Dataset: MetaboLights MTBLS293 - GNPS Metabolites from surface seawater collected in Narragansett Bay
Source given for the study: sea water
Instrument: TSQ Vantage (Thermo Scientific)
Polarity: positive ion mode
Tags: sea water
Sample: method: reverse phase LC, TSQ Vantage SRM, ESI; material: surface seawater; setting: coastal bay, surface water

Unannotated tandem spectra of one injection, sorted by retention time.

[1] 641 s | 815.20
major (> 20 %): 423.1727 472.1430 479.8049 518.3795 570.2787 698.9436 715.1440 743.4938 763.4688 770.5121 777.1797 797.1327 | moderate (5–20 %): 617.2500 750.1192

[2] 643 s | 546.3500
major (> 20 %): 201.0458 332.1119 397.0530 415.0664 510.1200 528.3123 | moderate (5–20 %): 215.0573 284.2652 302.0812 324.0446 369.2386 379.3288 386.9308 492.2293 502.1695 504.8491 529.1663 537.3900

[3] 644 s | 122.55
major (> 20 %): 77.9290 80.0431 80.9639 81.9570 102.0091 105.0426 | moderate (5–20 %): 79.0480 94.0456 96.0000

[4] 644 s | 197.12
major (> 20 %): 134.9792 179.0543 | moderate (5–20 %): 161.0640 | minor (≤ 5 %): 106.9898 132.9798

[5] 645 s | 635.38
major (> 20 %): 309.1662 353.2918 371.0695 441.5178 489.3905 590.2736 591.3373 617.2893 | moderate (5–20 %): 263.1597 264.9092 327.1196 335.1241 491.2793 493.3745 499.5388 563.5865 573.2253 618.0651

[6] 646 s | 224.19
major (> 20 %): 182.1012 207.0438 | moderate (5–20 %): 163.8946 164.9395 178.1371 182.9435 206.0208 | minor (≤ 5 %): 93.0667 203.0394 215.1984 224.1929

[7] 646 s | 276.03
major (> 20 %): 234.8162 258.9999 | moderate (5–20 %): 205.0191 213.2183 214.0306 216.2322 258.2529 | minor (≤ 5 %): 146.9821 176.0643 177.1786 193.1191 199.0137 205.9462 207.2545 223.1779 231.0107 240.2306 257.0353

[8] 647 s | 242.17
major (> 20 %): 197.2027 200.9294 221.0458 224.2678 225.0227 | moderate (5–20 %): 158.1661 164.2140 188.1259 196.2394 219.2010 223.0243 227.2455 | minor (≤ 5 %): 136.1104 168.0300 210.0000 211.2060

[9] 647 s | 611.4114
major (> 20 %): 328.2486 385.1682 480.3455 593.3367 | moderate (5–20 %): 197.2525 253.9527 367.3130 452.2754 498.0897 565.4303 | minor (≤ 5 %): 225.7406 338.8926 432.9482 435.4879 451.2850 520.4669 537.6473 557.6644

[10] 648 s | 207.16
major (> 20 %): 72.8820 130.9483 188.9577 | moderate (5–20 %): 116.8915 151.0827 161.0736 164.9252 195.0059 | minor (≤ 5 %): 147.1512 149.1068 163.0355 175.0318 183.0432 203.8279

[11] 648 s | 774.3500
major (> 20 %): 571.7743 643.0864 | moderate (5–20 %): 472.6557 659.3223 728.9735 739.3036 756.1246 757.1984 | minor (≤ 5 %): 445.1402 499.1581 501.2033

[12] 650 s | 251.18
major (> 20 %): 116.8899 174.8941 233.0799 | moderate (5–20 %): 100.9094 135.0236 193.0344 195.0937 209.8248 | minor (≤ 5 %): 98.8799 114.8871 123.0596 132.8717 169.1649 197.1566 205.0374 208.8120 238.0708 242.1451

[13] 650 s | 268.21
major (> 20 %): 113.9264 183.0494 222.0339 223.0363 226.9160 250.2466 | moderate (5–20 %): 96.8945 122.1216 162.0835 194.0554 204.2490 212.0222 216.1446 232.1534 245.1218 250.8771 | minor (≤ 5 %): 136.0273 194.9553

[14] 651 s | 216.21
major (> 20 %): 197.8926 | moderate (5–20 %): 174.9057 | minor (≤ 5 %): 170.0309 198.9785

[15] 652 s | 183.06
major (> 20 %): 141.8374 154.9832 | moderate (5–20 %): 122.9635 165.0634

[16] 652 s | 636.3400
major (> 20 %): 249.1417 264.2431 302.9908 366.9225 458.9653 490.4557 526.8227 549.4423 618.1331 619.2693 | moderate (5–20 %): 322.8284 377.9586 430.8680 468.3687 557.3257 570.6704 572.6261 600.1687

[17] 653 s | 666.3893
major (> 20 %): 649.1269 650.2603 | moderate (5–20 %): 278.8783 309.0979 323.2765 324.3255 552.1963 632.1074 | minor (≤ 5 %): 263.2479 310.0112 353.0494 398.3034 457.3151 517.1172 543.5274 561.1646 605.8764 639.2161

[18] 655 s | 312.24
major (> 20 %): 294.2131 295.1595 | moderate (5–20 %): 167.0654 234.1728 239.1669 253.1873 254.2551 267.1524 270.9734 276.9257 290.0743 293.0559 303.2120 | minor (≤ 5 %): 207.0819 248.8011 263.2789 266.2496 284.1974

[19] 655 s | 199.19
major (> 20 %): 157.9460 181.1774 | moderate (5–20 %): 80.9908 82.9147 94.0228 98.0496 110.9380 | minor (≤ 5 %): 67.0611 68.8979 81.9618 84.0061 86.0191 94.9802 96.8878 107.9833 120.9644 138.9569 164.1083

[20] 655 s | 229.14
major (> 20 %): 147.0558 186.8806 187.9615 211.0857 | moderate (5–20 %): 81.0033 82.8833 94.9903 120.9397 139.0927 151.0155 155.0786 168.1465 178.0458 183.0840 193.1161 194.0232 197.1603 211.9709

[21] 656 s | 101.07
major (> 20 %): 58.9446 59.9440 | moderate (5–20 %): 72.9255 82.9964

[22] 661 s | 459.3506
major (> 20 %): 441.3734 442.3336 | moderate (5–20 %): 423.3631 440.3563 | minor (≤ 5 %): 349.3524 415.2632 424.2820

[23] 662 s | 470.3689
major (> 20 %): 455.2554 | moderate (5–20 %): 183.0608 239.8189 247.3093 259.0728 325.1386 331.1168 387.3899 393.0156 407.2823 409.0965 419.0732 439.7431 454.2249 460.5104 | minor (≤ 5 %): 169.1946 217.2227 381.2918

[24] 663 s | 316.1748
major (> 20 %): 263.0090 299.1293 | moderate (5–20 %): 135.1529 238.2815 270.0837 271.2364 | minor (≤ 5 %): 118.0483 165.1150 241.1191 275.0118 279.7725 297.8717

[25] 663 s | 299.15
major (> 20 %): 164.9606 | moderate (5–20 %): 128.9587 135.0838 147.0413 281.2179 | minor (≤ 5 %): 107.0628 173.1335 184.8221 203.0549 263.1073

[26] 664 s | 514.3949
major (> 20 %): 269.2610 346.2868 456.9106 479.1644 482.9489 497.0946 498.2151 499.4694 | moderate (5–20 %): 333.3675 358.9601 382.7878 421.2118 435.2458 470.1911 477.1225 480.1235 507.1262 | minor (≤ 5 %): 459.2500

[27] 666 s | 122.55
major (> 20 %): 94.0884 94.9906 103.9517 104.9062

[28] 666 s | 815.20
major (> 20 %): 523.4832 553.2192 615.4258 666.1956 678.4997 718.1663 769.9384 779.2851

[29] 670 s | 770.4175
major (> 20 %): 472.2561 639.3458 752.3750 | moderate (5–20 %): 284.2517 357.0139 440.3324 528.3324 565.3315 582.4766 621.5168 622.1476 734.4636 738.0698 747.8157 | minor (≤ 5 %): 453.9738 457.3675 508.1510 724.5923

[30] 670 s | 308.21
major (> 20 %): 262.9563 | moderate (5–20 %): 245.1203 266.7683 290.1573 291.0135 | minor (≤ 5 %): 240.1691 247.2850 293.9727

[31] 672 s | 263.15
major (> 20 %): 216.9997 244.9975 | moderate (5–20 %): 187.0014 220.9708 | minor (≤ 5 %): 145.1156 203.1506 220.1036 222.0228 235.0212

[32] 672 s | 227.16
major (> 20 %): 108.9379 126.9800 209.1047 | moderate (5–20 %): 177.0539 191.2192 | minor (≤ 5 %): 120.9699 167.0930 169.1457 185.9748

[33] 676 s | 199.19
major (> 20 %): 157.9618 181.0796 | moderate (5–20 %): 68.9132 108.0230 111.0241 122.0685 156.9744 | minor (≤ 5 %): 69.8918 82.9759 83.9735 95.0697 95.9909 97.0300 97.9295 115.0750 126.0810 178.0788 178.8104

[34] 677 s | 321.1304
major (> 20 %): 125.0246 156.0085 168.9370 185.0807 187.0640 230.8668 249.2680 260.8146 277.0338 284.9963 290.9540 303.1125 305.0948 312.0681 | moderate (5–20 %): 100.0522 148.9945 223.0578 289.0607

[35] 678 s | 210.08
major (> 20 %): 126.9930 | moderate (5–20 %): 128.0424 | minor (≤ 5 %): 100.0432 168.9019

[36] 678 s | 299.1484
major (> 20 %): 134.9365 135.9784 164.9740 166.0305 | moderate (5–20 %): 129.0564 147.0076 148.0556 282.0362 291.1304 | minor (≤ 5 %): 108.0325 120.0621 130.0168 173.1539 174.0574 243.1650 264.2403 265.0271 283.3364

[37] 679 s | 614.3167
major (> 20 %): 271.0930 321.9872 341.1995 352.1710 375.2872 397.8212 417.2199 454.3365 482.2055 561.2563 578.0849 579.1566 596.4213 | moderate (5–20 %): 193.1099 300.2796 315.8648 587.6177 589.7882

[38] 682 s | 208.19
major (> 20 %): 166.8961 187.1479 | moderate (5–20 %): 149.1950 152.0635 163.1239 184.8178 191.0927 | minor (≤ 5 %): 89.0668 105.0368 164.1278 166.1198 168.8126 190.0892

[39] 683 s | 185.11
major (> 20 %): 140.8637 143.8822 157.0571 167.0179 | moderate (5–20 %): 101.9785 113.0029 114.9851 123.0539 143.0726 152.9647 176.0307 | minor (≤ 5 %): 119.0931 121.0542 125.1661 138.8363 155.0699 158.0501 171.1986

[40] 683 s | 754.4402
major (> 20 %): 737.1923 | moderate (5–20 %): 278.7453 323.1905 353.3164 366.9681 411.1254 426.8340 473.3307 691.2159 718.5292 719.2631 735.9934 744.8435 | minor (≤ 5 %): 309.0832 485.2818 517.3932 543.5338 641.2203

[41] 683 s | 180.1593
major (> 20 %): 139.8812 149.0884 163.0027 164.1004 | moderate (5–20 %): 135.0759 145.1656 168.9084 171.8633 | minor (≤ 5 %): 98.9654 122.9095 137.1100 139.1480 153.1560

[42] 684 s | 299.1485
major (> 20 %): 134.9526 164.9620 | moderate (5–20 %): 128.9877 146.9442 281.0362 | minor (≤ 5 %): 107.0484 118.9376 172.9812 194.9724 203.0172 213.0882 253.0342 263.2518 280.1301

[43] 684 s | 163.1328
major (> 20 %): 88.8862 89.9292 106.9432 107.9858 | moderate (5–20 %): 101.9023 146.0060 | minor (≤ 5 %): 100.9429

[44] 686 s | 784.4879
major (> 20 %): 768.2440 | moderate (5–20 %): 549.3052 662.1215 724.2135 725.7860 | minor (≤ 5 %): 354.3304 529.3384 530.1521 568.9940 679.0201 687.0091 738.7310 750.4186

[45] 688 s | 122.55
major (> 20 %): 100.8766 111.0423 | moderate (5–20 %): 81.1135 94.9524 102.0288

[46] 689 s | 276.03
major (> 20 %): 212.1779 234.7923 | moderate (5–20 %): 203.8221 215.0865 239.0106 254.0379 255.2526 257.1861 258.1647 258.7885 | minor (≤ 5 %): 176.9987 183.2048 190.0661 229.8260 230.9486 232.0686 234.1412 264.1755

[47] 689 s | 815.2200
major (> 20 %): 571.2812 632.3078 805.2607 815.2124 | moderate (5–20 %): 683.5969 684.1567 788.8082 | minor (≤ 5 %): 757.1667

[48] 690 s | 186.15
major (> 20 %): 94.8788 96.8979 130.0208 141.0806 144.9480 168.0789 168.9764 | moderate (5–20 %): 73.9510 88.0138 101.8694 123.0444 142.0086 143.9770 157.9472 | minor (≤ 5 %): 70.0012 104.0268 126.0003 157.2010

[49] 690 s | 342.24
major (> 20 %): 149.1045 261.0194 296.2063 324.2019 | moderate (5–20 %): 134.1143 147.9982 149.9399 160.1950 164.1823 189.1557 202.2168 216.2144 217.0313 254.2407 256.1726 298.2264 300.0069 300.7758

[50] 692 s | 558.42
major (> 20 %): 337.1544 466.2141 474.8484 480.0207 483.1756 500.5322 505.1819 513.4680 514.3843 521.6628 529.4225 534.7413 540.3061 541.2684 549.3419 | moderate (5–20 %): 272.2581 429.3246 497.9808

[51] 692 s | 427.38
major (> 20 %): 128.9178 269.1158 287.1253 409.0844 | moderate (5–20 %): 233.2375 291.2584 299.2314 382.1685 409.9421 417.6621 | minor (≤ 5 %): 162.9783 285.7473 290.7004 297.1028 315.2269 317.1304 335.2459 349.0683

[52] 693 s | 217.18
major (> 20 %): 127.0790 144.9516 147.0149 155.0325 170.9327 172.0165 173.1335 174.8216 175.9341 196.1529 196.7731 198.9438 | moderate (5–20 %): 80.9008 97.0360 156.0652 200.1774 | minor (≤ 5 %): 204.2124

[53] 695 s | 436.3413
major (> 20 %): 391.9177 419.0413 | moderate (5–20 %): 214.1593 241.2403 390.9157 392.4763 401.1902 429.3478 | minor (≤ 5 %): 196.2083 207.8806 251.0590 331.2823 369.2527 390.1989 402.3523 404.9086 407.3354 425.2346

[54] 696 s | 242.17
major (> 20 %): 197.0050 200.8573 224.0186 242.1711 | moderate (5–20 %): 95.9911 109.0794 123.1392 129.0397 160.1060 178.0204 199.0146 207.1122 210.0271 212.0988 225.0289 230.0617 | minor (≤ 5 %): 134.9575 179.8832

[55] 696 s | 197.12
major (> 20 %): 135.0051 179.0707 | moderate (5–20 %): 161.0108 | minor (≤ 5 %): 107.0144 133.0379

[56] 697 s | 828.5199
major (> 20 %): 811.2372 | moderate (5–20 %): 309.2514 810.3311 | minor (≤ 5 %): 394.9486 396.3695 484.7493 529.1213 547.2425 573.2908 705.2162 808.5820

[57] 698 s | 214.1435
major (> 20 %): 172.9430 196.0162 197.0717 | moderate (5–20 %): 157.9926 171.0331 172.2073 181.9946 | minor (≤ 5 %): 87.9349 114.1320 140.8900 170.0725 178.0567 186.1533 195.1700

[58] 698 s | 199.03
major (> 20 %): 68.9710 80.9081 82.9211 92.9945 94.9438 96.9344 99.9510 106.9861 110.9023 114.0856 121.0448 128.0763 157.9014 180.0743 181.0163 | moderate (5–20 %): 85.8724 135.0587 163.0534

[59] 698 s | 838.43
major (> 20 %): 415.1570 707.3657 820.3864 | moderate (5–20 %): 284.0522 328.1913 397.1086 528.3608 650.3757 | minor (≤ 5 %): 243.0364 436.2126 689.4028 764.6967

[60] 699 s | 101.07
major (> 20 %): 58.8610 59.8801 | moderate (5–20 %): 82.9978 | minor (≤ 5 %): 54.8730 72.9439
